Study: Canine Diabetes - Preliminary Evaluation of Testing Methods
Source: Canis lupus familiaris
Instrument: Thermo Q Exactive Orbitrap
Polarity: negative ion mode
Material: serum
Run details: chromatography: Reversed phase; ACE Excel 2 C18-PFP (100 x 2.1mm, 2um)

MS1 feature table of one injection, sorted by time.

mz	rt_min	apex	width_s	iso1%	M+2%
171.0671	13.75	4.1e4	4	-	-
583.3379	13.75	3.7e4	5	-	-
706.2640	13.76	9.9e4	7	59	22
702.3224	13.76	7.9e4	7	27	-
203.9393	13.76	6.6e4	6	-	-
313.2386	13.76	5.8e4	5	13	-
293.2119	13.76	4.4e4	4	-	-
295.2283	13.76	4.1e4	3	-	-
666.2733	13.76	3.8e4	8	53	-
222.0771	13.77	7.6e4	3	-	-
271.2278	13.77	5.6e4	4	-	-
326.9246	13.77	4.8e4	3	-	-
594.3388	13.79	4.1e4	5	-	-
248.9602	13.80	9.1e4	38	-	-
285.2433	13.80	4.4e4	3	-	-
598.2821	13.80	4.0e4	6	-	-
319.2276	13.81	3.4e5	3	-	-
606.3331	13.81	4.8e4	3	-	-
421.2265	13.83	1.6e5	10	23	-
684.3501	13.83	8.2e4	4	41	-
688.2939	13.83	6.3e4	4	68	-
592.3621	13.84	9.9e4	4	32	-
524.3356	13.84	8.8e4	5	31	-
457.2362	13.84	8.4e4	13	34	-
311.2221	13.84	6.7e4	3	-	-
608.3588	13.86	1.3e5	3	32	-
112.9986	13.86	1.1e5	8	-	-
246.8862	13.86	4.0e4	41	-	-
462.2990	13.87	1.6e5	4	24	-
433.2360	13.87	1.1e5	13	24	-
313.2384	13.89	2.0e5	3	-	-
504.3094	13.89	1.6e5	3	31	-
166.0398	13.89	5.3e4	4	-	-
165.0407	13.90	4.9e5	4	-	-
297.2433	13.90	2.2e5	3	17	-
243.1963	13.90	6.6e4	4	-	-
498.9302	13.91	2.4e5	8	10	5
511.2911	13.91	1.3e5	7	32	-
104.9536	13.91	8.6e4	51	-	-
487.2917	13.91	7.8e4	5	-	-
387.2151	13.93	1.7e5	3	-	-
362.2370	13.93	6.8e4	10	25	-
184.8966	13.93	3.9e4	51	-	-
113.0242	13.93	3.8e4	9	-	-
102.9486	13.94	4.4e4	63	-	-
466.2937	13.96	2.3e5	3	25	-
98.9389	13.96	1.4e5	32	-	-
624.2980	13.96	6.3e4	6	41	-
271.2278	13.96	4.5e4	3	-	-
258.9155	13.96	4.0e4	43	-	-
119.9470	13.97	5.8e4	39	-	-
620.3543	13.97	4.7e4	5	40	-
260.9160	13.98	1.3e5	50	-	-
146.9659	13.98	6.9e4	39	-	-
117.0605	13.98	4.6e4	11	-	-
187.9418	14.00	8.2e4	63	-	-
145.9416	14.01	1.1e5	61	-	-
291.1600	14.01	6.2e4	9	-	-
487.2914	14.01	5.8e4	4	-	-
262.9113	14.01	5.3e4	50	-	-
664.2921	14.01	5.1e4	4	44	-
150.9163	14.02	5.9e4	186	-	-
299.9190	14.02	3.9e4	40	-	-
509.2882	14.02	3.6e4	12	-	-
104.9287	14.04	9.7e4	109	-	-
185.9159	14.04	5.9e4	50	-	-
748.5692	14.07	6.4e4	50	-	-
182.9001	14.07	6.0e4	60	-	-
286.8409	14.07	5.4e4	44	-	-
321.2433	14.07	3.7e4	5	-	-
626.2762	14.08	1.9e5	5	39	12
544.3173	14.08	9.9e4	4	25	25
622.3335	14.09	1.4e5	5	34	5
117.0604	14.09	6.0e4	3	-	-
99.9254	14.12	2.4e5	51	-	-
299.2590	14.12	2.0e5	3	25	-
247.1700	14.12	1.4e5	3	-	-
112.9986	14.12	9.2e4	11	-	-
362.8753	14.12	7.1e4	62	-	-
148.9187	14.14	3.3e5	247	-	-
747.5654	14.14	1.5e5	52	-	-
199.8508	14.14	8.6e4	48	-	-
898.5792	14.14	6.3e4	48	-	-
388.2526	14.14	6.2e4	10	14	-
283.1912	14.14	4.6e4	5	-	-
232.9323	14.14	4.6e4	62	-	-
208.8247	14.14	3.9e4	35	-	-
361.2052	14.15	1.5e5	4	-	-
120.9965	14.15	7.7e4	4	-	-
319.2274	14.15	5.4e4	3	-	-
328.9036	14.15	5.1e4	41	-	-
293.2118	14.15	4.9e4	5	-	-
212.9107	14.16	1.1e5	40	22	-
116.7948	14.16	3.7e4	7	-	-
284.2230	14.17	4.8e4	3	-	-
271.2278	14.19	7.8e4	4	-	-
638.3672	14.20	7.6e4	11	37	-
176.8841	14.20	5.0e4	42	-	-
176.8592	14.20	3.8e4	25	-	-
599.3200	14.22	9.7e4	14	33	-
